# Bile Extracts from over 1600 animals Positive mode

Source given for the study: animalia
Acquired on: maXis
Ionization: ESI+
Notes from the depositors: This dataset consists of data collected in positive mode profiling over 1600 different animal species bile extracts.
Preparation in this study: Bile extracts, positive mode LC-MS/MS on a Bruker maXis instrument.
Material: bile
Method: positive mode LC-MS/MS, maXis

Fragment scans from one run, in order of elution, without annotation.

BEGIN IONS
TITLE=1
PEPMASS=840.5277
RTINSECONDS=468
184.0741 999
146.9832 275
782.5624 136
723.4966 71
783.5646 59
599.5087 55
184.0173 41
600.4996 40
724.5082 36
782.4579 35
164.9992 35
578.5404 35
185.0657 32
784.5906 24
577.4854 24
262.0480 23
504.3241 23
147.9850 23
784.5376 22
194.1539 21
724.4437 21
655.3342 21
END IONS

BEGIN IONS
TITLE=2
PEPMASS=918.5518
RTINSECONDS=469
184.0752 999
723.5024 271
782.5765 211
146.9857 196
599.4778 135
783.5730 128
185.0785 116
600.5134 111
577.5398 93
784.5956 63
504.3579 61
184.0392 58
724.4918 56
586.2865 47
737.5308 47
533.2498 45
467.2520 43
601.4954 43
723.4346 43
END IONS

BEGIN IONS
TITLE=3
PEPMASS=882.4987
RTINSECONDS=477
184.0746 999
305.9764 501
882.4946 147
306.9777 112
185.0770 68
146.9859 62
782.5391 58
307.9784 52
723.4906 47
303.9918 46
483.2395 38
478.3394 35
342.1140 34
182.8220 33
349.2441 33
564.2604 33
599.5124 33
246.8948 33
END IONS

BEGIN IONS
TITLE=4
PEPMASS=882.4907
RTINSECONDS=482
184.0747 999
305.9829 916
306.9914 177
303.9884 93
104.1094 63
146.9752 58
305.9212 52
185.0723 44
305.0288 44
124.9931 42
204.8804 41
306.0284 40
246.9021 37
307.9771 37
137.1388 35
683.4090 35
782.6705 31
577.5151 31
END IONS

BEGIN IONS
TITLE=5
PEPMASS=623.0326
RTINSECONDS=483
540.0063 999
623.0303 923
184.0767 481
558.0137 336
477.9863 288
393.9698 258
475.9931 222
455.9893 217
541.0064 162
415.9701 136
413.9726 134
289.9387 95
125.9990 93
351.9571 92
373.9633 84
331.9510 84
559.0184 84
333.9469 76
353.9575 73
311.9469 69
247.9296 61
415.9233 59
END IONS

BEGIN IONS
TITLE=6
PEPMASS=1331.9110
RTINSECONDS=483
184.0743 999
782.5706 552
772.5494 488
650.4362 470
790.5565 468
772.4991 445
690.4619 372
791.5522 336
651.4391 329
773.5557 294
774.5481 148
808.5951 123
783.5620 108
754.5110 103
790.4589 103
782.4290 93
691.4173 89
1213.8099 87
185.0853 85
783.4390 75
784.5298 74
691.4770 71
END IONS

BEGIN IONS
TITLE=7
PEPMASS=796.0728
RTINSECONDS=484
184.0741 999
146.9856 115
782.5479 89
185.0796 81
723.4807 79
749.5102 57
599.5168 45
164.9880 41
782.4743 41
613.5107 38
185.0356 36
737.4377 33
184.0098 33
305.9826 31
783.5807 31
600.4981 28
625.5240 28
750.5020 27
599.4149 26
737.5233 26
786.6282 25
748.5510 25
END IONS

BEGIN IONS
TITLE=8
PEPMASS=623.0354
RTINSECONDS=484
540.0060 999
623.0348 660
558.0110 468
184.0741 429
477.9877 348
393.9726 261
475.9926 250
455.9885 240
413.9768 197
331.9552 167
541.0081 163
415.9749 143
125.9965 138
353.9559 107
333.9471 90
311.9503 79
621.1014 79
291.9455 78
371.9630 75
395.9672 75
351.9640 74
394.9672 71
END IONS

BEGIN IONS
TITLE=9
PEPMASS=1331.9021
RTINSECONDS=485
184.0756 999
650.4355 514
772.5500 443
791.5609 420
790.5412 369
790.5720 320
782.5611 213
690.4727 205
783.5521 161
650.3648 153
651.4394 152
773.5376 135
691.4628 125
790.4916 124
652.4117 123
760.5715 117
792.5576 112
808.5703 103
754.5070 102
648.4177 100
1213.8119 99
724.5009 80
END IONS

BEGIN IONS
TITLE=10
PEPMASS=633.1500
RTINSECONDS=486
633.1490 999
184.0749 38
357.0667 25
301.0583 21
299.0596 21
225.0437 20
223.0661 18
300.0653 17
355.0738 17
356.0742 16
361.0286 16
224.0660 15
285.0150 15
227.0464 14
286.0123 13
287.0089 13
360.0290 12
358.0645 11
374.0846 8
226.0405 7
357.0235 6
303.0605 6
END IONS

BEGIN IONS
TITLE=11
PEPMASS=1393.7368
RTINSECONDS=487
782.5679 999
783.5686 485
784.5731 125
723.4906 105
724.4954 52
184.0751 30
599.4948 29
785.5681 22
146.9835 17
783.3462 15
780.5614 12
600.4972 12
782.2539 11
723.3580 10
END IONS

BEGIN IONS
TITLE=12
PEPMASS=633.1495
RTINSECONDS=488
633.1487 999
184.0750 126
223.0597 34
357.0564 34
285.0113 33
300.0614 30
301.0631 25
225.0497 24
356.0634 24
355.0731 23
431.0765 22
362.0209 20
264.2707 18
321.2184 17
361.0261 17
167.0609 16
359.0343 15
433.0872 15
287.0115 15
336.2196 14
287.9981 13
121.1049 13
END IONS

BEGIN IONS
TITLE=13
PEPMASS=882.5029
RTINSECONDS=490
305.9799 999
184.0771 551
882.4973 223
306.9790 189
307.9891 123
104.1136 59
303.9842 51
146.9886 42
185.0854 40
782.5506 38
479.3185 37
246.9044 35
267.9980 34
480.2734 33
577.5158 30
447.1366 29
810.5646 29
756.3050 28
549.2470 27
END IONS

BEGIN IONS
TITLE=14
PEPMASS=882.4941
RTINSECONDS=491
305.9797 999
184.0729 509
306.9788 133
303.9856 106
305.9195 65
307.9861 61
306.9287 42
185.0783 42
146.9784 38
723.4810 36
782.5675 35
577.5284 32
305.7311 31
184.0312 29
188.0037 29
268.0087 28
337.1796 28
504.3336 28
289.9825 27
489.2456 26
601.2415 26
104.1103 25
END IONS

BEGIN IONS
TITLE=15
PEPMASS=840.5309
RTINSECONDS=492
184.0759 999
782.5634 226
146.9855 202
783.5651 128
599.4971 117
577.5183 110
723.4701 85
782.4393 74
600.5076 63
262.0608 50
660.4756 43
724.5034 40
146.9504 39
725.4014 38
654.6276 36
600.3734 34
146.9329 34
600.4602 32
185.0803 30
265.2615 29
578.4965 28
107.0522 28
END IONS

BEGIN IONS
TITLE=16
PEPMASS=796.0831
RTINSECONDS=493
184.0745 999
146.9868 190
782.5681 151
723.4987 82
749.5117 68
599.5178 67
783.5612 59
613.5172 53
186.0838 48
185.0814 47
737.4876 45
750.5166 40
625.4703 38
577.5215 36
625.5182 36
725.5063 36
626.5286 35
737.4080 35
782.4968 34
305.9975 31
614.4741 30
613.4671 29
END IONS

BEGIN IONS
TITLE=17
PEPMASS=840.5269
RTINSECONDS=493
184.0758 999
146.9839 330
782.5694 219
783.5562 150
723.5068 141
599.5071 110
185.0760 94
577.5003 77
600.4921 67
599.4561 62
655.6158 59
724.4984 58
723.4586 48
104.1082 47
723.4256 44
655.5054 38
262.0437 38
783.4095 36
315.0175 34
265.2551 30
782.4222 29
784.5859 29
END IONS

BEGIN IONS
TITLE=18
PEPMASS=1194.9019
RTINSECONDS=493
782.5730 999
783.5710 504
184.0751 217
723.4942 213
784.5745 145
783.4861 123
146.9859 102
599.5026 102
724.4944 94
782.3595 72
783.4320 54
760.5883 53
600.5131 50
785.5709 40
723.3925 37
725.4854 32
781.5696 25
784.5034 23
600.4644 22
786.5391 21
782.9421 20
726.5216 20
END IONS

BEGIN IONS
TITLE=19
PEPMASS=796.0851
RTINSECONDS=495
184.0755 999
782.5720 157
783.5544 132
146.9869 114
185.0744 106
723.4945 103
750.5062 94
737.5173 90
184.0339 82
749.5038 76
599.5063 67
784.5636 60
613.5193 54
625.5016 53
626.5317 48
749.5517 46
600.5019 46
148.9858 43
738.5279 39
162.9574 37
724.5005 37
760.5876 37
END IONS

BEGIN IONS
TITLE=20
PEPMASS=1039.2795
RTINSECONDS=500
239.0947 999
299.0618 860
184.0752 733
355.0689 557
782.5641 415
225.0437 388
359.0268 382
167.0574 372
240.0980 340
300.0645 252
356.0649 249
429.0866 241
360.0287 219
415.0372 218
417.0284 199
783.5813 175
357.0631 165
241.0929 162
430.0926 155
418.9974 128
285.0015 125
285.9996 123
END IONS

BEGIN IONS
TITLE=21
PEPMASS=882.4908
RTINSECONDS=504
305.9815 999
184.0755 211
306.9780 210
882.4938 105
289.9863 51
307.9916 51
303.9874 39
104.1098 35
268.0116 33
246.9036 29
146.9873 26
313.2778 26
305.9014 24
274.0881 21
578.5010 20
783.5833 20
723.5110 19
880.4760 18
246.8768 17
421.2432 17
185.0365 16
125.0023 16
END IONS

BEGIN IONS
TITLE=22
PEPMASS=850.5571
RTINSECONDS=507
184.0739 999
782.5726 365
146.9847 346
723.4948 204
783.5768 186
164.9974 136
599.4940 133
577.5010 84
782.4688 68
599.4410 62
600.4978 58
784.5743 58
724.4724 50
146.9461 44
467.2533 44
600.4437 39
185.0768 38
416.2851 35
601.4893 35
568.3412 34
504.3257 30
780.5485 30
END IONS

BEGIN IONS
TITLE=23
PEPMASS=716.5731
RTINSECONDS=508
264.2685 999
184.0759 943
252.2677 283
265.2662 169
518.4886 130
519.4946 76
536.5049 76
537.4982 67
282.2840 60
536.4533 56
425.1932 52
203.1804 50
282.2509 48
185.0776 47
223.0654 46
125.0024 45
97.0308 43
END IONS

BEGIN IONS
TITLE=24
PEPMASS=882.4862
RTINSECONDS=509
305.9794 999
306.9805 164
184.0751 138
882.4846 99
104.1110 54
307.9872 48
303.9945 45
307.9479 33
577.5208 30
233.1938 28
289.9960 23
246.9066 21
504.3482 20
303.9486 20
104.0858 18
290.9969 18
146.9847 17
783.5709 16
199.1266 15
457.2144 15
483.2571 15
782.5572 14
END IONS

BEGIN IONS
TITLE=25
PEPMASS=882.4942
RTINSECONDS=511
305.9776 999
306.9806 188
882.4968 120
184.0776 114
303.9803 45
307.9737 35
206.0602 32
577.5292 30
104.1017 26
146.9748 19
339.2865 19
257.9532 18
307.9436 17
105.1210 17
201.1284 17
707.1748 17
796.5796 16
345.9976 15
578.5200 15
704.5372 15
308.9839 15
322.2406 15
END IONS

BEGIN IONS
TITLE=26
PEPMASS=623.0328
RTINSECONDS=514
540.0032 999
623.0341 971
477.9927 572
393.9715 298
558.0158 295
455.9872 274
413.9774 158
475.9978 156
415.9703 152
184.0747 142
351.9592 142
541.0119 110
289.9398 98
331.9532 92
395.9652 85
373.9741 73
457.9861 70
478.9925 67
353.9550 63
477.9043 62
245.9256 53
290.9317 53
END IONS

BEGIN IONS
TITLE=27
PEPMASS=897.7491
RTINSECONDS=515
897.7550 999
184.0725 450
895.7345 264
321.2313 210
305.9760 196
577.5281 168
324.9999 161
782.5593 140
319.2269 130
146.9874 129
613.4459 114
895.6665 112
782.5175 111
894.7427 92
599.4740 86
723.4559 83
613.4132 78
724.4780 78
642.5253 77
615.4793 75
614.4691 74
616.5095 73
END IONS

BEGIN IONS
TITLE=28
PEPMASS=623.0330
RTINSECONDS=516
540.0070 999
623.0312 810
477.9899 430
558.0157 293
393.9636 258
415.9738 195
455.9849 180
475.9880 179
331.9545 155
351.9634 136
413.9810 129
395.9707 112
287.9502 107
184.0787 92
457.9820 90
541.0066 86
291.9352 82
204.9705 73
289.9376 73
329.9609 73
354.9426 64
416.9529 62
END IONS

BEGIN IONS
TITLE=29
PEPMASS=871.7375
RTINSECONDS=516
871.7388 999
184.0764 695
869.7216 243
321.2384 195
869.6648 168
319.2206 113
615.4941 106
749.5068 82
551.5164 78
577.4917 69
322.2564 68
573.4874 66
589.4764 62
867.7123 60
616.5013 57
613.4497 56
758.5638 55
809.5582 50
185.0491 49
216.8945 48
504.3424 46
321.0573 45
END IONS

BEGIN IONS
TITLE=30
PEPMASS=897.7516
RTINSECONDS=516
897.7544 999
184.0750 705
895.7258 433
782.5633 230
305.9731 212
325.0140 195
641.5186 160
642.5086 148
613.4826 144
614.4787 137
319.2307 128
600.5125 127
893.7332 123
723.5150 110
321.2361 109
894.7162 109
308.0062 100
603.5251 91
146.9874 87
599.5018 86
617.4945 86
783.5424 85
END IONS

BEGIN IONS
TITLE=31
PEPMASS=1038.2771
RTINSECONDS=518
299.0645 999
239.0941 769
167.0591 641
355.0687 620
225.0435 510
359.0259 434
184.0741 300
429.0811 264
240.0927 246
356.0645 233
301.0556 203
415.0400 193
300.0561 173
783.5785 172
357.0626 164
782.5605 162
360.0239 141
344.9806 131
168.0551 112
418.9773 112
226.0347 107
239.0410 104
END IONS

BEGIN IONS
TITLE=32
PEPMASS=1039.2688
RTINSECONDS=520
239.0974 999
299.0623 948
355.0691 805
167.0579 578
359.0230 507
184.0729 391
225.0481 379
356.0737 321
429.0855 283
357.0721 270
300.0616 268
782.5636 215
360.0213 182
301.0553 179
415.0333 165
241.0964 163
240.0950 154
168.0560 145
373.0729 140
417.0305 131
295.1030 126
313.1193 116
END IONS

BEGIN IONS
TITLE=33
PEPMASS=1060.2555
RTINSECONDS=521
1060.2489 999
299.0591 265
356.0723 232
239.0988 213
355.0536 192
360.0241 185
782.5667 181
300.0639 148
167.0573 147
184.0735 119
301.0582 117
357.0663 108
358.0699 107
240.0769 104
431.0985 104
430.0893 99
241.1018 83
146.9870 80
227.0275 78
782.5280 78
225.0509 77
783.5328 70
END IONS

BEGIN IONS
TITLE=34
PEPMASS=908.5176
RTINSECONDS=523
305.9788 999
184.0791 340
782.5576 179
783.5651 170
146.9868 140
723.4662 112
307.9821 94
303.9837 79
577.5016 75
599.4990 68
104.1047 66
782.4962 63
577.5397 62
204.9083 62
429.0648 60
164.9970 59
600.4971 59
206.1566 58
516.2396 57
247.2337 56
518.3403 56
570.1982 55
END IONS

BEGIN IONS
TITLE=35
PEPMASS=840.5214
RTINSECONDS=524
184.0737 999
146.9834 779
782.5692 408
599.4978 393
783.5584 233
782.5175 222
723.4766 218
724.4896 152
600.4980 127
577.5276 120
578.5278 118
654.6091 110
164.9949 70
784.5797 69
783.4677 67
158.9722 55
187.0836 55
724.4158 52
125.0047 51
216.9090 51
END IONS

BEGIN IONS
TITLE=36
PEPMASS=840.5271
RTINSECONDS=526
184.0751 999
782.5644 486
146.9840 321
782.5091 252
783.5591 242
599.4973 237
723.4954 209
724.5045 179
577.5241 135
599.4536 108
840.5349 104
600.4902 102
723.4198 95
600.4437 94
784.5582 91
838.5825 87
200.9599 66
146.9489 63
264.2784 63
724.4388 63
837.6556 61
579.5131 60
END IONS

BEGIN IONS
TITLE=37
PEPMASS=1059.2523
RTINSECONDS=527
1059.2612 999
239.0980 851
355.0694 810
299.0622 691
240.0965 482
359.0274 464
300.0600 416
356.0722 340
357.0696 291
225.0426 270
782.5848 257
301.0607 235
360.0315 231
429.0810 231
184.0755 221
782.5407 212
415.0349 197
505.1034 189
430.0966 170
167.0549 150
358.0578 148
374.0894 139
END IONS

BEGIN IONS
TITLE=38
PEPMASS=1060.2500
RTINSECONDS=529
1060.2568 999
299.0631 392
239.0938 363
355.0684 363
184.0760 206
357.0652 202
167.0562 167
356.0692 162
240.0971 136
300.0658 133
225.0416 132
415.0341 114
241.0954 109
359.0348 103
358.0637 103
221.0855 97
373.0754 92
783.5677 92
301.0587 88
782.5571 88
227.0475 77
360.0175 74
END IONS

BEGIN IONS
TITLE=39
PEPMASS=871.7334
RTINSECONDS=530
871.7326 999
869.7228 192
615.5009 180
321.2332 166
184.0695 143
313.2687 100
551.5084 89
146.9887 84
551.4721 67
319.2182 52
613.4875 49
869.6356 47
109.1063 43
749.5214 43
291.2008 42
573.5041 40
750.5410 40
322.2252 39
808.5688 39
868.7195 39
869.6065 38
585.4507 36
END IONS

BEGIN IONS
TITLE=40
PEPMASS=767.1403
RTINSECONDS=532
767.1377 999
184.0728 809
186.0794 195
185.0789 141
146.9809 68
185.0394 60
166.1802 56
624.4875 51
760.5522 47
107.0848 44
544.2551 41
292.9011 40
434.8931 40
475.3192 38
135.1218 37
END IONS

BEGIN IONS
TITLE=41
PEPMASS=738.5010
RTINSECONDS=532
299.0629 999
359.0269 554
225.0417 404
415.0306 281
184.0793 279
239.0995 276
355.0663 256
167.0563 239
598.4875 210
313.2693 202
597.4755 180
344.9852 123
300.0437 117
285.0199 111
303.0194 109
341.0204 108
414.9982 102
360.0168 101
300.0659 89
281.0563 87
429.0657 84
597.4204 82
END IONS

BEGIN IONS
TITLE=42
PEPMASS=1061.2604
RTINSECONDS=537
1059.2561 999
1061.2550 919
239.0957 223
355.0731 188
782.5784 155
240.0949 133
225.0461 122
167.0622 109
241.0868 107
357.0729 103
299.0550 93
356.0696 91
184.0750 87
360.0292 86
359.0364 82
301.0579 79
429.0819 76
782.5043 75
783.5480 73
897.7394 68
1059.0503 66
300.0517 66
END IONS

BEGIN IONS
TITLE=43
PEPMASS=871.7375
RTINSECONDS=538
871.7397 999
615.4904 228
869.7172 194
321.2401 134
616.5092 97
184.0756 76
575.5000 76
868.7248 75
319.2284 66
573.4869 58
551.4836 58
337.2729 53
617.4980 47
613.5021 45
615.4289 44
577.5193 43
614.4785 43
185.0672 42
226.9554 41
599.5067 37
320.2145 35
553.4961 28
END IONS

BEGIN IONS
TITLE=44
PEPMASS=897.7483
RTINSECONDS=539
897.7493 999
895.7411 200
305.9806 172
321.2401 169
184.0750 110
615.4905 92
641.5192 89
613.4873 79
146.9859 77
599.5002 74
319.2256 68
575.5016 61
616.4901 59
577.5175 56
600.4942 52
641.4521 50
895.4973 48
893.7239 46
639.4872 41
642.5424 40
140.0724 40
317.2052 40
END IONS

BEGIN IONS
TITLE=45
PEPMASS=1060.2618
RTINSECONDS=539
1060.2585 999
355.0645 346
239.0951 336
299.0576 326
300.0628 290
357.0677 227
167.0569 218
415.0363 195
301.0579 179
225.0447 166
356.0604 160
295.0978 148
360.0253 147
429.0795 141
355.0159 125
240.1010 123
782.5733 118
359.0283 92
241.0903 91
358.0657 78
430.0880 77
222.0830 75
END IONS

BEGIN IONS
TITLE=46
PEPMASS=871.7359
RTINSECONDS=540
871.7382 999
615.4907 199
869.7064 168
321.2387 125
184.0785 99
616.5050 79
216.9186 56
319.2183 55
613.4731 49
146.9851 45
322.2254 40
867.7300 39
551.5146 34
239.2262 34
613.4171 33
617.4938 33
869.5617 31
574.4686 29
293.2104 29
575.5111 29
599.5037 26
576.5009 26
END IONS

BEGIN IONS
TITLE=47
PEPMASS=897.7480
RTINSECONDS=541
897.7542 999
895.7321 188
321.2368 152
184.0720 104
615.4946 96
599.4945 83
782.5563 73
146.9895 71
305.9728 71
613.4785 61
641.5143 59
577.5204 59
319.2206 57
614.5003 56
616.5071 50
307.9824 50
895.6316 46
617.5125 44
146.9705 43
578.5372 43
615.3567 43
600.4913 42
END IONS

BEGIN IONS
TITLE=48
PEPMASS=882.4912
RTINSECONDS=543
305.9822 999
306.9770 254
882.4977 223
303.9796 87
184.0695 76
307.9899 76
185.0706 75
710.4838 74
104.1032 69
226.9556 60
306.9365 55
627.4942 53
463.2173 52
577.5249 49
267.1639 47
555.1681 47
308.9741 46
289.9818 45
388.8403 44
233.2072 44
307.9443 43
628.2328 43
END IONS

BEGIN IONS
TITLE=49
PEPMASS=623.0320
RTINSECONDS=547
540.0077 999
623.0386 881
558.0134 419
393.9713 322
477.9831 294
475.9918 261
395.9705 200
413.9665 197
415.9793 161
331.9548 143
329.9553 118
455.9866 118
541.0013 110
477.9353 107
292.9157 101
351.9541 93
353.9653 88
265.9407 81
352.9454 75
274.9283 74
288.9361 71
216.9189 69
END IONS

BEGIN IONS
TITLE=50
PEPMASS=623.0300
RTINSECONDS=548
623.0330 999
540.0057 802
558.0208 344
475.9978 338
393.9695 336
477.9760 303
413.9757 218
455.9816 189
331.9544 149
541.0099 115
291.9305 114
415.9618 107
539.9232 107
287.9442 106
206.9694 99
333.9488 99
329.9590 98
416.9563 96
353.9542 95
274.9283 94
248.9787 92
269.9347 87
END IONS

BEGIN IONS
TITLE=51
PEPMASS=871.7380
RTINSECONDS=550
871.7390 999
869.7269 231
615.4943 169
321.2389 134
319.2249 43
616.4996 37
322.2401 36
551.5020 28
573.4879 26
613.4769 25
617.5063 24
575.4961 24
319.1978 22
184.0742 20
868.7188 16
552.5148 15
614.4675 15
867.6900 13
868.6731 13
337.2804 12
574.4780 12
313.2732 12
END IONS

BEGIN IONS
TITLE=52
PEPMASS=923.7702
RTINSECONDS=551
923.7756 999
921.7379 208
641.5194 136
321.2307 85
319.2353 78
920.7635 77
146.9778 68
642.5061 64
351.2208 62
782.5715 60
922.0330 60
184.0775 50
605.5319 47
639.5038 46
640.4905 44
919.7218 42
723.5010 42
784.5680 40
600.4936 39
642.4668 39
920.6761 36
671.5370 36
END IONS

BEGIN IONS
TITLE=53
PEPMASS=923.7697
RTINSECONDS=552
923.7722 999
641.5098 233
319.2213 149
184.0734 119
642.5032 115
639.4962 105
782.5822 91
921.7571 90
321.2370 81
146.9818 80
921.9932 66
783.5704 65
601.4891 65
920.7049 54
305.2539 52
265.2551 50
783.5236 50
625.5281 49
322.2435 46
128.9481 43
421.8001 43
725.5105 42
END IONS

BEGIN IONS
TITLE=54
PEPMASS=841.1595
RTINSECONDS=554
841.1528 999
782.5627 129
146.9859 119
723.4893 94
167.0631 68
599.4973 62
783.5686 59
782.5071 50
303.2211 45
373.0742 43
226.9429 39
725.4296 32
838.6168 32
346.9755 31
725.4794 30
279.2430 29
839.1589 29
823.1306 29
184.0744 28
262.2414 27
578.5054 26
END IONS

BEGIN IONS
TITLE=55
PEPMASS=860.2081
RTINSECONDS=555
857.2055 999
858.2084 785
856.2088 500
860.2031 212
601.5212 16
855.9487 12
855.1957 11
END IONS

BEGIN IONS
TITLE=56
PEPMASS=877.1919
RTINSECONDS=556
541.1202 999
542.1149 454
467.1043 408
433.0747 376
873.7448 313
359.0574 311
543.1160 269
544.1152 135
872.7423 134
468.1005 130
873.6832 128
434.0731 123
874.7498 113
360.0548 92
433.0182 85
184.0700 79
545.1096 73
615.1282 65
808.5917 59
211.0143 59
577.5108 58
616.1254 55
END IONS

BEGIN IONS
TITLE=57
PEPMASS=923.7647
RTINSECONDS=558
923.7639 999
641.5106 179
184.0768 118
921.7343 110
625.5182 104
641.4485 100
321.2346 93
603.5229 89
922.0222 88
782.5510 84
855.2308 84
468.1054 80
642.5221 80
855.1680 78
433.0815 74
856.2043 72
135.1251 70
783.5953 66
542.1022 63
146.9836 61
544.1276 60
541.1365 59
END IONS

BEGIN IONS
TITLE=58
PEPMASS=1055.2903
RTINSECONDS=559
355.0673 999
239.0944 810
299.0604 767
359.0288 515
429.0875 498
225.0445 342
356.0641 341
300.0629 311
240.0982 267
167.0550 190
430.0877 188
373.0802 181
357.0673 180
295.1031 178
415.0384 174
416.0272 171
301.0651 135
503.0933 134
168.0580 129
431.0840 124
281.0517 118
221.0845 118
END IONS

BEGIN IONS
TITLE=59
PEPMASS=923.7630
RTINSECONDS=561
923.7661 999
641.4917 308
921.7667 175
321.2408 150
146.9853 127
642.5149 109
723.4736 104
322.2332 87
783.5554 87
603.5411 83
642.4714 80
140.0685 78
541.1435 76
321.2079 75
782.5065 69
919.6868 69
920.1813 67
151.1169 65
626.4938 65
265.2559 62
577.5203 62
356.0841 61
END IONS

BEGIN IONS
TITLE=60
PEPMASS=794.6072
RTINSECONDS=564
794.6156 999
146.9854 192
613.5010 93
560.5206 71
592.5404 63
264.2743 59
354.8503 55
737.5096 53
614.5143 52
184.0835 48
132.9843 47
737.4413 45
352.8103 39
362.9259 39
185.0169 36
END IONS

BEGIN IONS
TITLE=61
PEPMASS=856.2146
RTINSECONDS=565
856.2094 999
601.5158 454
794.6222 191
602.5043 159
528.4845 133
527.4880 91
361.0396 88
107.0860 78
546.4852 76
313.2722 73
226.9554 72
231.2128 72
146.9835 71
239.2350 71
247.2314 71
359.0204 70
796.5537 64
599.4925 63
95.0947 58
159.1013 57
299.0381 57
293.2495 55
END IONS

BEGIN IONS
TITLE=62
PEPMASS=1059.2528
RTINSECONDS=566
239.0963 999
1059.2568 748
299.0611 695
355.0693 601
357.0650 387
225.0477 356
359.0366 349
167.0588 340
429.0904 330
356.0719 311
240.0998 306
361.0308 283
300.0648 256
430.0861 196
431.0903 170
226.0399 164
301.0611 164
924.7717 157
285.0109 146
416.0271 145
925.7802 144
923.7716 140
END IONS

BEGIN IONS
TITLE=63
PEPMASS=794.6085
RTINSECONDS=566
794.6156 999
146.9852 134
264.2709 99
737.5048 70
226.9521 67
613.5350 55
649.4957 53
293.1443 39
132.1023 38
792.3170 38
176.1458 36
218.9256 34
203.1641 34
END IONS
